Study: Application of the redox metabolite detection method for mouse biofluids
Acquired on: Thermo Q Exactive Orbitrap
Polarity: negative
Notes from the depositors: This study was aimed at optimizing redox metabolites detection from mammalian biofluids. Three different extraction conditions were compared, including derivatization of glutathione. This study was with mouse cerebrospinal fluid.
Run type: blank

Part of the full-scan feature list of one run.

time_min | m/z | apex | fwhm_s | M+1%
3.77 | 91.024 | 9.6e5 | 11 | -
3.82 | 116.931 | 1.1e6 | 17 | -
3.85 | 94.983 | 2.0e6 | 5 | -
3.85 | 133.947 | 6.5e5 | 32 | -
3.85 | 188.095 | 5.7e5 | 105 | -
3.87 | 102.057 | 8.4e5 | 38 | -
3.90 | 170.999 | 8.3e5 | 45 | -
3.90 | 194.908 | 5.6e5 | 104 | -
3.90 | 165.022 | 5.2e5 | 26 | -
3.92 | 94.982 | 2.1e6 | 8 | -
3.97 | 219.178 | 2.3e6 | 114 | -
3.97 | 157.125 | 1.2e6 | 45 | 10
3.97 | 91.024 | 1.1e6 | 15 | -
4.00 | 143.110 | 1.3e6 | 35 | -
4.00 | 169.101 | 1.2e6 | 35 | -
4.07 | 115.078 | 5.3e5 | 39 | -
4.10 | 166.056 | 7.3e6 | 45 | -
4.20 | 91.023 | 1.0e6 | 26 | -
4.42 | 116.929 | 1.1e6 | 9 | -
4.42 | 135.973 | 8.5e5 | 45 | -
4.42 | 135.947 | 8.1e5 | 45 | -
4.45 | 94.981 | 2.4e6 | 35 | -
4.47 | 102.057 | 7.6e5 | 8 | -
4.57 | 116.929 | 1.1e6 | 21 | -
4.57 | 133.946 | 6.2e5 | 23 | -
4.60 | 143.109 | 1.3e6 | 29 | -
4.62 | 91.023 | 1.1e6 | 8 | -
4.65 | 157.124 | 1.1e6 | 38 | -
4.65 | 115.077 | 5.7e5 | 11 | -
4.65 | 121.030 | 5.1e5 | 11 | -
4.72 | 325.187 | 4.8e5 | 114 | 21
4.72 | 311.171 | 4.3e5 | 105 | -
4.75 | 94.981 | 2.6e6 | 11 | -
4.75 | 91.023 | 1.0e6 | 8 | -
4.75 | 171.140 | 5.9e5 | 44 | -
4.75 | 121.030 | 4.9e5 | 8 | -
4.77 | 102.057 | 7.9e5 | 23 | -
4.83 | 166.055 | 7.3e6 | 44 | -
4.83 | 283.266 | 5.2e5 | 104 | -
4.85 | 135.972 | 9.1e5 | 35 | -
4.93 | 199.172 | 6.0e5 | 89 | 14
4.93 | 115.077 | 5.4e5 | 12 | -
4.93 | 227.204 | 5.1e5 | 114 | 17
4.95 | 170.998 | 7.4e5 | 44 | -
4.95 | 133.945 | 5.9e5 | 21 | -
4.95 | 121.030 | 4.8e5 | 12 | -
5.00 | 102.056 | 7.5e5 | 6 | -
5.05 | 166.059 | 3.0e6 | 6 | -
5.08 | 102.056 | 7.4e5 | 5 | -
5.13 | 166.062 | 1.3e6 | 6 | -
5.18 | 94.981 | 2.6e6 | 6 | -
5.18 | 115.077 | 5.3e5 | 8 | -
5.20 | 255.235 | 1.8e6 | 114 | -
5.20 | 143.108 | 1.2e6 | 14 | -
5.20 | 91.023 | 1.1e6 | 8 | -
5.20 | 157.125 | 1.0e6 | 8 | -
5.20 | 281.251 | 1.0e6 | 114 | 20
5.20 | 116.929 | 9.4e5 | 8 | -
5.20 | 102.057 | 8.0e5 | 8 | -
5.20 | 121.030 | 5.0e5 | 12 | -
5.23 | 135.972 | 9.0e5 | 6 | 3
5.33 | 157.124 | 1.0e6 | 9 | -
5.33 | 116.929 | 8.8e5 | 9 | -
5.33 | 135.946 | 6.2e5 | 8 | -
5.33 | 115.077 | 4.8e5 | 8 | -
5.38 | 94.981 | 2.5e6 | 5 | -
5.40 | 166.055 | 7.1e6 | 9 | 6
5.43 | 135.972 | 9.7e5 | 15 | -
5.48 | 94.981 | 2.5e6 | 5 | -
5.48 | 102.057 | 8.0e5 | 8 | -
5.50 | 166.055 | 7.2e6 | 6 | -
5.50 | 143.109 | 1.2e6 | 18 | -
5.50 | 157.124 | 1.0e6 | 6 | -
5.50 | 116.929 | 9.3e5 | 6 | -
5.50 | 133.946 | 5.9e5 | 8 | 4
5.50 | 115.077 | 5.2e5 | 11 | 9
5.55 | 325.190 | 5.0e5 | 17 | 21
5.55 | 311.174 | 4.2e5 | 30 | 22
5.58 | 94.982 | 2.5e6 | 12 | -
5.58 | 255.238 | 1.7e6 | 53 | 17
5.58 | 91.024 | 9.9e5 | 6 | -
5.58 | 281.254 | 9.6e5 | 5 | 18
5.58 | 199.173 | 5.9e5 | 132 | -
5.58 | 133.947 | 5.8e5 | 6 | -
5.58 | 261.154 | 4.9e5 | 50 | -
5.58 | 283.269 | 4.7e5 | 50 | 20
5.58 | 194.909 | 4.3e5 | 129 | -
5.58 | 166.063 | 4.3e5 | 5 | -
5.60 | 157.126 | 1.1e6 | 26 | -
5.63 | 143.110 | 1.3e6 | 12 | -
5.65 | 91.023 | 9.6e5 | 5 | -
5.65 | 102.058 | 8.2e5 | 11 | -
5.68 | 135.973 | 9.2e5 | 6 | -
5.68 | 116.930 | 8.4e5 | 6 | -
5.68 | 133.947 | 5.5e5 | 6 | -
5.68 | 115.078 | 5.3e5 | 12 | -
5.73 | 171.142 | 5.7e5 | 72 | -
5.75 | 135.973 | 1.0e6 | 5 | -
5.75 | 121.031 | 5.7e5 | 6 | -
5.78 | 116.930 | 8.3e5 | 6 | -
5.85 | 91.024 | 9.9e5 | 9 | -
5.90 | 102.058 | 9.0e5 | 23 | -
5.90 | 133.947 | 5.9e5 | 11 | -
5.93 | 166.057 | 7.4e6 | 30 | -
5.93 | 135.947 | 4.6e5 | 45 | -
5.95 | 219.179 | 2.3e6 | 95 | -
6.01 | 135.973 | 1.1e6 | 18 | -
6.01 | 171.000 | 9.3e5 | 45 | -
6.01 | 116.931 | 7.9e5 | 20 | -
6.03 | 94.982 | 2.4e6 | 11 | -
6.06 | 91.024 | 9.0e5 | 6 | -
6.08 | 133.947 | 5.5e5 | 15 | -
6.16 | 91.024 | 8.1e5 | 6 | -
6.23 | 91.024 | 7.9e5 | 6 | -
6.23 | 121.032 | 6.9e5 | 11 | -
6.26 | 166.057 | 7.7e6 | 42 | -
6.26 | 94.982 | 2.3e6 | 6 | -
6.26 | 135.974 | 1.1e6 | 12 | -
6.26 | 165.022 | 1.0e6 | 36 | -
6.26 | 394.973 | 7.8e5 | 3 | 16
6.26 | 188.096 | 6.2e5 | 57 | -
6.28 | 102.058 | 9.1e5 | 9 | -
6.31 | 135.975 | 7.3e5 | 6 | -
6.31 | 133.949 | 4.4e5 | 6 | 4
6.33 | 143.110 | 1.3e6 | 29 | -
6.36 | 157.126 | 1.1e6 | 35 | -
6.36 | 102.058 | 9.5e5 | 6 | -
6.36 | 170.999 | 9.1e5 | 27 | -
6.36 | 116.930 | 7.1e5 | 21 | -
6.41 | 94.981 | 2.3e6 | 5 | -
6.41 | 255.236 | 1.2e6 | 50 | -
6.41 | 91.023 | 7.6e5 | 6 | -
6.41 | 121.030 | 6.3e5 | 5 | -
6.46 | 281.251 | 6.7e5 | 50 | 19
6.48 | 121.030 | 6.0e5 | 9 | -
6.58 | 261.152 | 4.8e5 | 50 | -
6.61 | 102.057 | 9.5e5 | 8 | -
6.63 | 167.060 | 4.3e5 | 71 | -
6.71 | 94.982 | 2.3e6 | 11 | -
6.71 | 157.125 | 1.0e6 | 11 | -
6.71 | 91.023 | 8.7e5 | 9 | -
6.81 | 143.110 | 1.2e6 | 6 | -
6.81 | 170.999 | 8.6e5 | 27 | -
6.91 | 94.982 | 2.4e6 | 17 | -
6.93 | 135.972 | 1.2e6 | 9 | -
6.96 | 166.056 | 1.0e7 | 29 | 5
6.96 | 165.021 | 7.1e6 | 6 | 8
6.96 | 237.126 | 2.9e6 | 3 | 13
6.96 | 121.031 | 2.4e6 | 6 | 7
6.96 | 394.969 | 1.8e6 | 3 | 14
6.96 | 102.057 | 1.3e6 | 12 | 5
6.96 | 239.142 | 5.7e5 | 3 | 13
6.96 | 169.100 | 5.6e5 | 6 | -
6.96 | 188.094 | 4.4e5 | 6 | -
7.03 | 143.110 | 1.2e6 | 23 | -
7.03 | 91.023 | 8.4e5 | 17 | 3
7.03 | 93.036 | 4.6e5 | 9 | -
7.06 | 171.142 | 5.4e5 | 33 | -
7.08 | 133.946 | 4.6e5 | 9 | -
7.11 | 165.021 | 4.0e6 | 6 | 9
7.11 | 237.127 | 2.0e6 | 3 | 11
7.11 | 135.973 | 1.4e6 | 12 | -
7.11 | 394.969 | 1.1e6 | 3 | 14
7.11 | 115.078 | 4.9e5 | 15 | -
7.11 | 239.143 | 4.7e5 | 3 | 13
7.11 | 168.053 | 4.5e5 | 60 | -
7.13 | 157.126 | 9.9e5 | 33 | -
7.16 | 133.947 | 4.5e5 | 5 | -
7.23 | 135.974 | 7.3e5 | 8 | -
7.23 | 93.037 | 4.3e5 | 5 | -
7.26 | 143.111 | 1.1e6 | 5 | -
7.26 | 102.058 | 1.0e6 | 8 | -
7.26 | 115.079 | 4.7e5 | 12 | -
7.35 | 237.129 | 4.3e5 | 4 | 14
7.36 | 91.024 | 8.5e5 | 12 | -
7.36 | 93.036 | 5.1e5 | 9 | -
7.38 | 115.079 | 5.0e5 | 8 | -
7.38 | 135.032 | 4.2e5 | 32 | -
7.41 | 281.253 | 5.9e5 | 33 | -
7.41 | 261.154 | 4.2e5 | 33 | 20
7.43 | 255.237 | 1.1e6 | 33 | 19
7.46 | 135.973 | 9.3e5 | 18 | -
7.46 | 237.128 | 7.3e5 | 5 | 14
7.48 | 116.930 | 5.0e5 | 5 | -
7.51 | 94.982 | 2.4e6 | 17 | -
7.51 | 93.035 | 5.0e5 | 6 | -
7.53 | 143.110 | 1.1e6 | 20 | -
7.56 | 219.179 | 2.2e6 | 33 | -
7.56 | 91.023 | 8.7e5 | 11 | -
7.56 | 121.031 | 7.2e5 | 9 | -
7.56 | 116.930 | 5.2e5 | 6 | -
7.58 | 94.982 | 2.4e6 | 6 | -
7.66 | 94.982 | 2.4e6 | 5 | -
7.66 | 135.973 | 7.9e5 | 8 | -
7.71 | 166.057 | 8.0e6 | 32 | 6
7.71 | 94.982 | 2.3e6 | 6 | -
7.71 | 116.930 | 4.7e5 | 8 | 13
7.76 | 115.078 | 5.0e5 | 35 | -
7.78 | 219.178 | 2.2e6 | 128 | -
7.78 | 91.024 | 8.9e5 | 18 | -
7.81 | 171.142 | 5.0e5 | 36 | -
7.83 | 166.057 | 8.4e6 | 26 | 5
7.83 | 102.058 | 1.1e6 | 18 | -
7.83 | 157.126 | 9.6e5 | 41 | -
7.83 | 116.931 | 4.3e5 | 8 | -
7.86 | 94.982 | 2.5e6 | 26 | -
7.86 | 237.129 | 8.5e5 | 3 | 11
7.93 | 93.036 | 5.3e5 | 15 | -
7.98 | 165.022 | 2.9e6 | 6 | 9
7.98 | 237.128 | 1.7e6 | 3 | 14
7.98 | 121.031 | 1.5e6 | 8 | 8
7.98 | 281.252 | 6.7e5 | 125 | -
7.98 | 394.971 | 6.6e5 | 3 | 16
7.98 | 239.143 | 4.6e5 | 3 | 11
8.06 | 143.110 | 1.1e6 | 30 | -
8.06 | 91.023 | 9.0e5 | 15 | -
8.06 | 93.036 | 5.1e5 | 9 | -
8.11 | 165.021 | 2.7e6 | 6 | 9
8.11 | 237.126 | 1.4e6 | 3 | 13
8.11 | 135.973 | 1.3e6 | 36 | -
8.11 | 102.057 | 1.1e6 | 18 | -
8.11 | 394.969 | 5.4e5 | 4 | 15
8.18 | 94.981 | 2.4e6 | 8 | -
8.18 | 116.930 | 5.1e5 | 18 | -
8.23 | 237.127 | 5.4e5 | 4 | -
8.31 | 94.982 | 2.3e6 | 6 | -
8.31 | 91.024 | 8.3e5 | 5 | -
8.34 | 199.173 | 5.7e5 | 125 | -
8.34 | 115.078 | 4.6e5 | 12 | -
8.44 | 94.982 | 2.2e6 | 8 | -
8.46 | 135.973 | 1.0e6 | 12 | -
8.49 | 94.982 | 2.4e6 | 15 | -
8.49 | 102.057 | 8.1e5 | 12 | -
8.51 | 116.930 | 5.4e5 | 18 | -
8.56 | 91.023 | 9.2e5 | 6 | -
8.74 | 94.982 | 2.4e6 | 11 | -
8.76 | 325.188 | 4.2e5 | 126 | -
8.84 | 121.031 | 9.0e5 | 15 | -
8.86 | 165.021 | 1.7e6 | 8 | -
8.86 | 237.127 | 8.6e5 | 4 | 12
8.86 | 394.970 | 6.8e5 | 4 | 12
8.89 | 91.023 | 8.4e5 | 11 | -
8.91 | 94.982 | 2.4e6 | 6 | -
9.01 | 135.973 | 1.4e6 | 9 | -
9.04 | 115.078 | 4.2e5 | 8 | 9
9.11 | 143.109 | 1.0e6 | 71 | -
9.14 | 116.930 | 4.6e5 | 15 | -
9.17 | 94.982 | 2.8e6 | 17 | -
9.19 | 135.973 | 1.4e6 | 8 | -
9.19 | 172.960 | 7.9e5 | 94 | -
9.22 | 91.023 | 8.5e5 | 5 | -
9.24 | 165.021 | 1.1e6 | 20 | -
9.24 | 394.971 | 8.9e5 | 3 | 14
9.24 | 237.128 | 7.7e5 | 3 | 15
9.24 | 121.031 | 7.2e5 | 27 | -
9.27 | 94.981 | 2.5e6 | 18 | -
9.29 | 91.023 | 9.2e5 | 12 | -
9.37 | 135.972 | 1.7e6 | 24 | -
9.37 | 157.125 | 9.2e5 | 17 | -
9.37 | 237.125 | 5.5e5 | 3 | 14
9.47 | 121.030 | 5.2e5 | 14 | -
9.62 | 115.077 | 4.5e5 | 27 | -
9.74 | 135.972 | 1.4e6 | 9 | -
9.77 | 94.981 | 2.0e6 | 6 | -
9.82 | 94.982 | 2.1e6 | 5 | -
9.89 | 94.983 | 2.0e6 | 6 | -
9.89 | 91.024 | 8.3e5 | 9 | -
9.92 | 143.110 | 9.9e5 | 21 | -
9.97 | 94.981 | 2.0e6 | 7 | -
9.99 | 157.126 | 9.3e5 | 21 | -
9.99 | 121.032 | 4.5e5 | 18 | -
10.03 | 135.973 | 1.4e6 | 24 | -
10.07 | 94.982 | 2.3e6 | 18 | -
10.07 | 91.024 | 9.9e5 | 13 | 3
10.25 | 165.022 | 5.0e5 | 49 | 10
10.36 | 143.109 | 9.4e5 | 20 | -
10.36 | 121.031 | 4.4e5 | 9 | -
10.36 | 115.078 | 4.3e5 | 9 | -
10.43 | 135.972 | 1.2e6 | 13 | 3
10.43 | 157.125 | 9.0e5 | 11 | -
10.51 | 94.981 | 2.5e6 | 13 | -
10.54 | 91.023 | 8.7e5 | 15 | -
10.54 | 172.960 | 7.6e5 | 48 | -
10.58 | 255.237 | 7.3e5 | 53 | -
10.83 | 115.077 | 4.2e5 | 13 | -
10.87 | 135.972 | 1.1e6 | 13 | 3
10.87 | 172.959 | 8.2e5 | 11 | -
10.91 | 91.023 | 9.1e5 | 13 | -
10.91 | 157.125 | 8.3e5 | 13 | 11
10.91 | 121.030 | 4.2e5 | 11 | -
10.98 | 143.109 | 9.0e5 | 18 | -
11.09 | 135.972 | 1.1e6 | 42 | -
11.09 | 172.959 | 7.2e5 | 64 | -
11.16 | 157.124 | 8.4e5 | 61 | -
11.16 | 121.030 | 4.2e5 | 22 | -
11.20 | 91.023 | 8.9e5 | 24 | -
11.27 | 94.981 | 2.3e6 | 26 | -
11.53 | 165.020 | 4.5e5 | 169 | -
11.56 | 121.030 | 4.3e5 | 33 | -
11.56 | 115.077 | 4.1e5 | 59 | -
11.60 | 91.022 | 9.0e5 | 22 | -
11.67 | 143.109 | 9.0e5 | 50 | -
11.75 | 94.981 | 2.2e6 | 26 | -
11.82 | 135.971 | 7.7e5 | 9 | -
12.00 | 94.981 | 2.2e6 | 11 | -
12.04 | 118.943 | 4.4e5 | 18 | -
12.11 | 91.022 | 9.3e5 | 13 | -
12.11 | 115.077 | 4.3e5 | 11 | -
12.15 | 216.911 | 6.2e5 | 18 | -
12.15 | 171.140 | 4.6e5 | 169 | -
12.18 | 96.960 | 3.2e6 | 11 | -
12.18 | 94.981 | 2.1e6 | 9 | -
12.18 | 252.916 | 8.7e5 | 12 | -
12.18 | 135.971 | 8.1e5 | 46 | -
12.18 | 194.928 | 6.4e5 | 11 | -
12.29 | 94.981 | 2.1e6 | 7 | -
12.40 | 219.176 | 2.0e6 | 186 | -
12.40 | 91.023 | 8.9e5 | 11 | -
12.40 | 157.124 | 8.8e5 | 68 | -
12.40 | 121.030 | 4.3e5 | 20 | -
12.55 | 91.022 | 8.4e5 | 13 | -
12.62 | 172.958 | 7.3e5 | 55 | -
12.66 | 94.981 | 2.4e6 | 35 | -
12.81 | 143.108 | 9.3e5 | 77 | -
12.81 | 91.022 | 9.0e5 | 15 | -
12.84 | 121.030 | 4.3e5 | 31 | -
13.10 | 91.022 | 9.6e5 | 15 | -
13.13 | 94.981 | 2.4e6 | 15 | -
13.13 | 115.077 | 4.4e5 | 20 | -
13.24 | 94.981 | 2.3e6 | 7 | -
13.32 | 143.108 | 9.1e5 | 35 | -
13.32 | 91.022 | 8.9e5 | 11 | -
13.39 | 157.124 | 8.6e5 | 33 | -
13.39 | 172.959 | 7.4e5 | 39 | -
13.54 | 94.981 | 2.6e6 | 26 | -
13.61 | 91.022 | 8.1e5 | 15 | -
13.64 | 121.030 | 4.3e5 | 33 | -
13.90 | 172.960 | 6.6e5 | 30 | -
13.90 | 135.973 | 4.5e5 | 15 | -
13.94 | 94.983 | 2.4e6 | 9 | -
14.03 | 94.982 | 2.3e6 | 5 | -
14.03 | 91.023 | 8.5e5 | 5 | -
14.14 | 143.109 | 9.1e5 | 27 | -
14.14 | 199.172 | 4.2e5 | 23 | -
14.14 | 121.030 | 4.2e5 | 15 | -
14.16 | 135.972 | 4.7e5 | 15 | -
14.21 | 219.177 | 2.0e6 | 23 | -
14.21 | 91.023 | 8.8e5 | 12 | -
14.26 | 157.125 | 9.0e5 | 30 | -
14.26 | 171.141 | 4.3e5 | 30 | -
14.41 | 172.960 | 5.5e5 | 6 | -
14.41 | 135.972 | 4.9e5 | 17 | -
14.46 | 94.983 | 1.9e6 | 5 | -
14.51 | 94.981 | 2.5e6 | 6 | -
14.51 | 143.109 | 9.1e5 | 17 | -
14.59 | 94.981 | 2.5e6 | 8 | -
14.59 | 171.140 | 4.3e5 | 11 | -
14.61 | 255.235 | 4.9e5 | 47 | -
14.61 | 199.171 | 4.3e5 | 186 | -
14.66 | 172.959 | 5.8e5 | 15 | -
14.69 | 219.178 | 1.9e6 | 24 | -
14.69 | 157.125 | 8.7e5 | 45 | -
14.71 | 143.109 | 9.0e5 | 8 | -
14.71 | 91.023 | 8.9e5 | 5 | -
14.76 | 94.983 | 2.4e6 | 5 | -
14.81 | 94.982 | 2.5e6 | 11 | -
14.81 | 91.023 | 8.6e5 | 6 | -
14.81 | 219.185 | 5.3e5 | 5 | -
14.89 | 91.022 | 9.0e5 | 8 | -
14.89 | 135.972 | 4.8e5 | 21 | -
14.91 | 172.959 | 5.9e5 | 204 | -
14.94 | 94.981 | 2.4e6 | 12 | -
15.19 | 143.109 | 8.5e5 | 42 | -
15.27 | 115.077 | 4.2e5 | 18 | -
15.29 | 94.981 | 2.4e6 | 6 | -
15.32 | 394.967 | 7.0e5 | 3 | -
15.34 | 135.972 | 5.2e5 | 26 | -
15.37 | 394.967 | 1.2e6 | 3 | 14
15.37 | 121.030 | 4.2e5 | 15 | -
15.44 | 94.981 | 2.3e6 | 6 | -
15.44 | 91.023 | 9.2e5 | 11 | -
15.59 | 115.077 | 4.1e5 | 17 | -
15.67 | 135.972 | 4.2e5 | 11 | -
15.74 | 171.140 | 4.2e5 | 72 | -
15.85 | 115.077 | 4.7e5 | 17 | -
15.87 | 281.250 | 1.1e6 | 3 | 18
15.87 | 255.234 | 1.0e6 | 3 | 18
15.87 | 143.108 | 8.7e5 | 106 | 10
15.87 | 279.234 | 6.8e5 | 3 | -
15.92 | 94.981 | 2.3e6 | 9 | -
15.95 | 91.023 | 9.2e5 | 27 | -
16.20 | 91.022 | 8.7e5 | 9 | 3
16.37 | 394.967 | 1.1e6 | 3 | 16
16.50 | 91.022 | 8.6e5 | 15 | -
16.60 | 91.022 | 8.2e5 | 14 | -
16.62 | 94.981 | 2.0e6 | 20 | -
16.85 | 91.022 | 8.4e5 | 12 | -
17.10 | 94.981 | 1.9e6 | 17 | -
17.18 | 91.022 | 8.5e5 | 8 | -
17.81 | 94.981 | 1.8e6 | 12 | -
